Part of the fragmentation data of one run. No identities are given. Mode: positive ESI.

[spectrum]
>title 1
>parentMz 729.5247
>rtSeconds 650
Product m/z          RelativeIntensity
117.096              91
157.126              65
175.137              100
233.178              66
409.271              48
446.288              66
447.295              73
504.329              48
505.335              73
563.378              60
621.420              64
637.412              48
679.460              62
695.456              56

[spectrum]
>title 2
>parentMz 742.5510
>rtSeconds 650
Product m/z          RelativeIntensity
117.095              100
175.136              78
389.250              54
410.259              51
447.293              67
468.301              60
505.334              53
526.343              57
563.376              54
621.419              53
679.461              53
737.500              63
739.484              53
740.494              54

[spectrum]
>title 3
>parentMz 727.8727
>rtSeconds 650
Product m/z          RelativeIntensity
117.096              100
157.126              46
175.137              64
417.267              51
446.285              48
447.294              56
467.309              44
475.306              53
504.326              52
505.333              46
563.377              49
621.418              52
679.458              56
695.454              47

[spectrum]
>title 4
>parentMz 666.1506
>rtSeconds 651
Product m/z          RelativeIntensity
117.095              59
175.136              46
380.246              39
389.252              69
409.268              51
438.288              58
438.790              32
447.292              100
467.307              51
496.329              37
505.333              95
525.349              31
563.374              90
621.416              84

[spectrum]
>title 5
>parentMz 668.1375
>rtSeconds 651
Product m/z          RelativeIntensity
117.095              52
175.136              38
380.247              55
389.251              79
409.268              84
438.288              81
438.790              42
447.292              100
467.308              80
496.329              59
505.333              94
525.350              42
563.375              81
621.417              84

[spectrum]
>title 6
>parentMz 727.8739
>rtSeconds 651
Product m/z          RelativeIntensity
117.096              100
157.126              46
175.137              69
389.249              55
409.267              47
438.288              49
446.286              54
447.292              68
504.327              46
505.334              64
563.374              50
621.415              53
679.458              52
695.452              50

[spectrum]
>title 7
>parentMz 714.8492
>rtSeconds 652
Product m/z          RelativeIntensity
117.095              100
175.137              77
233.178              61
389.250              55
419.262              58
447.294              84
453.295              57
505.334              73
563.376              60
621.418              62
651.425              53
667.453              55
679.458              73
709.470              55

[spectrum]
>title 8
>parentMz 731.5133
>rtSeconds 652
Product m/z          RelativeIntensity
117.095              90
175.136              69
388.245              68
405.246              66
409.267              73
417.266              73
446.286              74
447.294              89
475.307              85
504.329              71
505.333              100
563.374              74
621.416              79
679.456              81

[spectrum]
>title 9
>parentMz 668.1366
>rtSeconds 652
Product m/z          RelativeIntensity
117.096              55
380.248              59
389.253              83
409.268              80
438.290              90
438.791              42
447.294              100
467.310              80
467.812              41
496.330              65
505.336              96
525.353              47
563.377              83
621.418              90

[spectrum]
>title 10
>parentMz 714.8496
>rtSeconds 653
Product m/z          RelativeIntensity
117.096              100
157.127              61
175.137              92
389.252              68
419.263              75
447.295              74
453.296              69
477.306              67
482.314              64
505.335              87
563.376              85
621.420              71
679.459              77
709.471              70

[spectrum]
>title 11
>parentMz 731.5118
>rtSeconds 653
Product m/z          RelativeIntensity
117.096              100
389.253              82
409.269              77
417.266              73
446.286              93
447.294              100
475.307              84
504.327              68
505.334              84
562.371              69
563.375              82
621.417              74
637.410              70
679.461              97

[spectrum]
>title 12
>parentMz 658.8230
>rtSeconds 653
Product m/z          RelativeIntensity
117.096              81
175.137              69
186.127              32
233.178              42
380.250              37
389.253              64
409.269              53
438.288              57
447.293              100
467.311              46
496.332              44
505.336              82
563.376              64
621.418              55

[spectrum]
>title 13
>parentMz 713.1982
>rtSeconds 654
Product m/z          RelativeIntensity
117.096              100
175.137              64
389.253              59
419.264              57
424.276              61
438.291              60
447.296              80
453.297              66
467.312              65
482.317              61
505.339              76
563.378              68
679.464              74
709.472              59

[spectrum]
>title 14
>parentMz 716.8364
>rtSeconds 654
Product m/z          RelativeIntensity
117.096              9
389.255              9
395.255              8
424.276              9
438.290              9
447.295              12
453.297              10
482.318              9
505.336              9
563.379              8
621.421              9
679.464              9
709.474              8
716.826              100

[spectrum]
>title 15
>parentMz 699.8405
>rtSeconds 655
Product m/z          RelativeIntensity
117.096              73
175.137              48
233.180              40
389.257              41
431.280              46
447.294              49
467.312              41
505.335              49
679.460              51
682.463              41
696.807              100
697.147              81
697.476              61
697.812              41

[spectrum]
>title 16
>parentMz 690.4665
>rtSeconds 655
Product m/z          RelativeIntensity
667.459              99
667.794              100
668.127              72
668.462              40
668.794              10
670.952              5
671.446              5
686.806              15
687.140              25
687.475              20
687.809              9
688.476              6
688.720              6
688.962              6

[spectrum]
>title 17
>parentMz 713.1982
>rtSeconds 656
Product m/z          RelativeIntensity
117.096              100
175.137              86
409.271              70
419.264              76
424.277              79
438.291              78
447.295              95
453.296              77
505.337              75
563.380              81
593.387              73
621.420              84
679.462              83
709.473              81

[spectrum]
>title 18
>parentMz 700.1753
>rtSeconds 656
Product m/z          RelativeIntensity
117.095              95
175.137              64
233.179              55
389.254              55
409.271              56
433.280              60
447.295              100
491.322              68
505.336              75
607.407              61
621.419              64
665.445              54
679.465              77
697.144              82

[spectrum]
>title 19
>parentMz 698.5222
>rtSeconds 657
Product m/z          RelativeIntensity
117.096              100
175.138              75
389.253              64
409.272              55
433.279              56
438.293              55
447.296              77
467.312              58
491.318              58
505.338              59
563.379              60
621.418              59
665.445              54
679.462              77

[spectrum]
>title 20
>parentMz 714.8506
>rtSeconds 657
Product m/z          RelativeIntensity
117.096              100
175.137              68
419.264              54
424.275              54
447.295              60
453.297              57
477.306              52
482.317              56
505.337              59
563.378              57
621.419              63
651.431              54
679.462              61
709.472              57

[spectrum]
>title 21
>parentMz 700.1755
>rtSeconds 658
Product m/z          RelativeIntensity
117.095              100
175.138              75
375.239              57
389.253              55
433.280              72
447.294              78
460.305              70
467.313              56
491.322              54
505.337              87
563.379              79
621.421              78
665.445              61
679.461              84

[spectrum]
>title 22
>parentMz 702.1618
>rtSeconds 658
Product m/z          RelativeIntensity
117.096              90
175.137              82
389.253              83
402.262              78
409.271              93
431.283              99
433.276              92
447.294              100
460.307              79
467.312              76
489.324              94
505.337              91
621.419              80
679.460              86

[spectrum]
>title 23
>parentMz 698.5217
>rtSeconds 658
Product m/z          RelativeIntensity
117.096              87
175.138              90
409.269              61
431.284              66
433.279              75
447.296              100
460.303              83
489.327              63
505.336              71
563.378              71
607.405              62
621.420              79
665.446              78
679.461              79

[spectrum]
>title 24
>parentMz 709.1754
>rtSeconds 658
Product m/z          RelativeIntensity
99.086               40
115.080              47
117.096              100
175.138              71
233.180              48
389.255              47
419.264              43
447.294              51
477.306              44
505.336              41
563.376              46
621.419              40
651.429              42
679.462              41

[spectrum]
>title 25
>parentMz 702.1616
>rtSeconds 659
Product m/z          RelativeIntensity
117.096              100
389.254              79
402.263              76
409.268              87
431.284              94
438.290              82
447.295              94
460.304              91
489.322              88
505.336              83
518.347              71
563.381              71
621.419              91
679.461              75

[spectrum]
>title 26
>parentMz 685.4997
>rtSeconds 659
Product m/z          RelativeIntensity
117.097              32
175.137              26
389.254              33
409.271              27
438.291              28
447.295              42
505.336              33
563.376              30
621.420              34
667.458              26
679.457              37
682.133              48
682.462              100
682.800              45

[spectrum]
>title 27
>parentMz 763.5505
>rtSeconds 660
Product m/z          RelativeIntensity
99.086               38
115.080              35
117.096              100
157.128              42
175.137              63
233.179              52
447.295              38
453.297              32
563.379              49
621.416              36
679.458              34
716.161              34
760.175              56
760.518              39

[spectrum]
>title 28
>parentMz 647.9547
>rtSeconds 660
Product m/z          RelativeIntensity
115.081              49
117.096              100
133.092              56
175.139              70
177.118              53
389.252              60
447.288              56
497.323              49
505.320              61
519.340              53
540.360              67
563.365              61
644.686              93
644.937              89

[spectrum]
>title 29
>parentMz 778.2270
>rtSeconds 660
Product m/z          RelativeIntensity
99.086               69
115.081              46
117.096              100
157.127              58
175.137              76
186.128              46
233.179              57
389.255              52
432.276              46
438.291              41
490.315              46
505.335              74
679.460              53
737.500              58

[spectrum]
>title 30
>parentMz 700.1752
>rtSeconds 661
Product m/z          RelativeIntensity
117.096              100
175.137              82
389.253              73
431.281              62
433.278              74
447.293              94
460.301              66
491.318              62
505.335              85
563.376              65
607.404              65
621.417              73
665.443              73
679.460              89

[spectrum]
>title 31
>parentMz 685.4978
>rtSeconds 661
Product m/z          RelativeIntensity
117.096              85
175.137              68
380.248              50
389.252              75
409.269              62
438.290              77
447.294              98
467.312              65
496.331              56
505.337              96
563.377              93
621.418              90
679.461              100
682.463              85

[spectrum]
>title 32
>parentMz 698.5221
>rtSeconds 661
Product m/z          RelativeIntensity
117.096              100
175.137              75
389.252              66
431.280              69
433.277              67
438.289              68
447.293              92
489.324              73
491.317              78
505.334              88
563.375              77
607.402              69
665.442              81
679.458              81

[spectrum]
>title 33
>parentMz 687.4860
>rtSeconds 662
Product m/z          RelativeIntensity
117.095              56
380.248              65
389.253              68
409.269              96
438.289              87
447.293              98
467.311              100
467.811              48
496.330              78
505.335              91
525.352              55
563.377              76
621.418              92
679.460              97

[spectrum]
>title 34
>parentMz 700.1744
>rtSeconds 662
Product m/z          RelativeIntensity
117.096              100
175.137              66
389.253              64
431.280              64
433.278              63
447.293              74
460.301              59
489.322              60
505.335              79
563.376              73
607.401              59
621.417              66
665.442              72
679.459              66

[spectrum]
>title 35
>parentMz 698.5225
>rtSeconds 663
Product m/z          RelativeIntensity
117.095              100
175.137              82
389.253              74
431.281              81
433.277              72
438.288              79
447.292              92
460.301              80
489.323              82
505.335              88
563.376              76
621.416              74
665.441              76
679.457              74

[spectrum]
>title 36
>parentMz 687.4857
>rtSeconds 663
Product m/z          RelativeIntensity
117.096              56
175.136              50
380.248              62
389.252              80
409.267              92
438.289              91
447.294              100
467.309              92
496.331              84
505.333              84
525.351              55
563.376              84
621.417              77
679.460              94

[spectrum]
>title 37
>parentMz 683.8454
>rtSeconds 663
Product m/z          RelativeIntensity
117.095              63
175.136              49
380.248              51
389.252              72
409.267              66
438.289              84
447.292              100
467.310              72
496.330              57
505.335              84
525.351              46
563.375              82
621.417              74
679.459              99

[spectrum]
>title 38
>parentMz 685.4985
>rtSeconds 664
Product m/z          RelativeIntensity
117.096              69
175.136              54
380.247              42
389.252              72
409.269              58
438.290              71
447.293              100
467.310              66
496.330              54
505.335              87
525.353              38
563.376              74
621.418              83
679.459              97

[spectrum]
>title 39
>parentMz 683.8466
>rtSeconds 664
Product m/z          RelativeIntensity
117.096              65
175.137              55
380.248              50
389.252              78
409.269              80
438.290              79
447.293              100
467.310              77
496.331              63
505.335              87
525.352              44
563.376              75
621.417              80
679.459              99

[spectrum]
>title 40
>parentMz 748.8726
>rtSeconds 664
Product m/z          RelativeIntensity
117.095              100
157.127              49
175.136              78
389.252              47
446.287              42
447.294              46
505.335              57
563.374              49
621.419              50
637.415              42
679.460              51
695.453              45
701.810              50
737.500              49

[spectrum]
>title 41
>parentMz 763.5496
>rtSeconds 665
Product m/z          RelativeIntensity
117.096              100
157.127              53
175.136              73
233.178              53
438.289              47
439.279              49
447.295              50
467.310              39
468.301              44
563.376              42
621.417              53
679.458              53
737.503              55
739.482              41

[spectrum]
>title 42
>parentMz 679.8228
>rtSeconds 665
Product m/z          RelativeIntensity
117.096              90
157.126              37
175.136              69
233.177              42
380.247              38
389.252              73
409.268              44
438.290              46
447.293              100
467.310              46
496.331              42
505.335              86
563.376              73
621.419              76

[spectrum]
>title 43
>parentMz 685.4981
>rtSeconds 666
Product m/z          RelativeIntensity
117.096              63
175.137              48
380.248              46
389.253              70
409.269              60
438.289              70
447.294              100
467.311              67
496.331              48
505.335              88
525.352              39
563.376              79
621.417              78
679.459              94

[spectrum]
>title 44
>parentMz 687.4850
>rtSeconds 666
Product m/z          RelativeIntensity
117.096              54
380.249              55
389.253              79
409.268              77
438.289              93
438.791              44
447.294              100
467.310              86
496.331              71
505.334              87
525.352              52
563.376              69
621.417              80
679.460              94

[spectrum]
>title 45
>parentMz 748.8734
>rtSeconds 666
Product m/z          RelativeIntensity
99.085               56
117.096              100
157.126              75
175.137              96
233.177              63
438.290              60
447.296              75
475.307              60
504.329              54
505.332              70
563.373              64
621.416              61
679.460              83
737.502              72

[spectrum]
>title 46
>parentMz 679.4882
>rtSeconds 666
Product m/z          RelativeIntensity
115.079              31
117.095              94
157.126              37
175.137              73
186.128              32
233.178              37
389.253              65
409.269              38
438.290              49
447.293              100
467.310              38
505.335              90
563.375              71
621.418              82

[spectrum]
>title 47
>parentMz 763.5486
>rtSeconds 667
Product m/z          RelativeIntensity
117.096              100
157.126              65
175.137              91
389.251              65
439.278              59
468.302              61
497.322              65
505.335              59
526.343              60
555.364              63
563.377              57
621.421              56
623.398              56
737.497              66

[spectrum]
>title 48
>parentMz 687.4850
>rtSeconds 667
Product m/z          RelativeIntensity
117.096              55
380.249              61
389.253              73
409.270              78
438.290              90
447.294              92
467.311              88
467.812              50
496.332              69
505.336              72
525.352              50
563.378              78
621.419              80
679.460              100

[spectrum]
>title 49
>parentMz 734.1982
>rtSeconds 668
Product m/z          RelativeIntensity
117.096              100
175.136              65
389.253              65
419.262              67
447.295              74
453.297              66
477.304              58
482.319              54
505.338              62
563.376              67
679.459              55
686.804              54
687.139              76
709.473              64

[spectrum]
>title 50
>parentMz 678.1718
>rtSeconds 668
Product m/z          RelativeIntensity
117.096              95
175.137              76
233.178              39
389.251              68
409.270              60
438.289              75
447.293              100
467.310              65
496.332              56
505.336              97
563.382              77
621.416              71
674.700              43
674.950              48

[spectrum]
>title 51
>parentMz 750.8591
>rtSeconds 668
Product m/z          RelativeIntensity
117.096              100
389.253              65
405.246              61
417.266              86
438.290              64
446.288              79
447.294              84
467.311              69
475.309              66
504.329              68
505.334              80
563.376              74
679.462              75
737.500              73

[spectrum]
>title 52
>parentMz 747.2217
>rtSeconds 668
Product m/z          RelativeIntensity
99.085               61
117.096              100
157.126              59
175.137              77
389.253              64
417.267              68
438.291              62
446.287              73
447.293              95
475.307              66
505.336              67
563.375              92
679.459              66
737.503              61

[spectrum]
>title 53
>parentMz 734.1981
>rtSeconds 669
Product m/z          RelativeIntensity
117.095              100
175.137              66
389.254              55
419.264              65
477.306              56
482.315              63
505.336              56
511.339              53
563.378              57
621.421              57
679.460              55
686.806              52
687.141              54
709.474              61

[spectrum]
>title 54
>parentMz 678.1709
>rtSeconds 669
Product m/z          RelativeIntensity
117.096              100
175.137              68
389.252              64
409.272              73
438.291              61
447.295              89
467.313              57
496.334              52
505.337              91
525.354              49
563.378              59
621.418              59
674.700              77
674.953              52

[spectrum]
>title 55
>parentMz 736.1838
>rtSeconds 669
Product m/z          RelativeIntensity
117.095              75
175.137              76
409.270              89
419.265              66
424.274              68
447.293              86
453.296              100
467.313              74
482.317              73
496.329              70
540.360              70
621.420              65
679.463              69
687.135              70

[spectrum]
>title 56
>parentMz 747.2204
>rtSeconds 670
Product m/z          RelativeIntensity
117.096              89
157.127              60
175.137              64
389.253              64
417.267              63
446.287              100
447.294              75
475.309              69
504.330              76
505.335              86
562.370              63
563.377              71
621.422              66
737.506              85

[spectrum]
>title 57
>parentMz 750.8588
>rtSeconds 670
Product m/z          RelativeIntensity
117.096              74
409.268              57
417.269              71
438.288              63
446.288              88
447.295              100
467.311              59
475.309              90
504.332              84
505.333              74
533.350              61
563.377              66
679.461              59
737.503              77

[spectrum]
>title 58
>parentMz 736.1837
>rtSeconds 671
Product m/z          RelativeIntensity
117.097              10
419.264              7
424.275              9
438.291              8
447.297              9
453.298              11
467.311              8
482.319              9
505.336              9
511.337              9
621.418              8
679.464              9
709.476              7
736.173              100

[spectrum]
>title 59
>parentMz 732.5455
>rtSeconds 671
Product m/z          RelativeIntensity
117.096              100
175.137              85
389.253              69
419.264              66
424.276              87
438.290              71
447.294              76
453.297              84
467.312              71
482.317              69
505.336              75
511.340              67
621.421              65
679.462              66

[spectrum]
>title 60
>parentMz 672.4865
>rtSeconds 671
Product m/z          RelativeIntensity
87.051               35
99.086               43
117.096              100
133.090              37
157.126              32
175.138              63
233.180              50
417.268              30
447.290              34
505.336              30
563.370              29
621.422              32
669.433              28
669.936              38

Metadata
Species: Mus musculus
MS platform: impact
Sample: method: LC-MS C18 positive ESI, maXis Impact; time: day 14 post-infection; infection phase: post; extract: 50% methanol; treatment: uninfected control; health: healthy; material: feces; latitude and longitude as deposited: 32.84 N, 117.26 W
